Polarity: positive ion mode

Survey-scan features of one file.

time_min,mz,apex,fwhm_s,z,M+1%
2.79,303.895,7.1e0,7,-,-
2.80,236.942,6.1e0,3,-,-
2.80,112.966,6.1e0,3,-,-
2.80,143.968,6.1e0,5,-,-
2.80,149.956,4.3e0,6,-,-
2.83,130.972,2.5e1,4,-,-
2.85,233.155,2.7e1,3,-,-
2.85,158.007,1.2e1,5,-,-
2.85,132.101,8.1e0,4,-,-
2.87,100.513,1.0e1,6,-,-
2.87,208.955,4.1e0,5,-,-
2.89,112.023,8.2e0,3,-,-
2.90,111.026,1.6e1,6,-,-
2.90,139.026,7.1e0,6,-,-
2.90,102.029,5.1e0,6,-,-
2.91,202.958,7.1e0,3,-,-
2.92,360.227,1.7e1,3,-,-
2.93,319.145,2.9e1,3,-,-
2.93,186.963,1.7e1,4,-,-
2.93,135.106,1.5e1,4,-,-
2.94,342.212,1.7e1,2,-,-
2.94,135.095,1.0e1,4,-,-
2.95,145.977,4.9e0,2,-,-
2.96,130.013,6.1e0,4,-,-
2.97,128.956,3.1e1,4,-,-
2.97,145.937,8.1e0,4,-,-
2.97,159.974,7.1e0,9,-,-
2.98,102.095,2.4e1,15,-,-
2.98,114.977,8.1e0,3,-,-
2.98,129.953,5.1e0,4,-,-
2.98,111.022,1.9e1,5,-,-
2.99,155.008,2.9e1,4,-,-
2.99,130.013,6.1e0,4,-,-
3.00,201.014,2.0e1,4,-,-
3.00,157.094,5.1e0,5,-,-
3.02,179.080,5.1e0,5,-,-
3.03,239.151,1.5e1,3,-,-
3.03,100.508,6.1e0,6,-,-
3.04,102.095,2.4e1,15,-,-
3.04,110.018,6.1e0,11,-,-
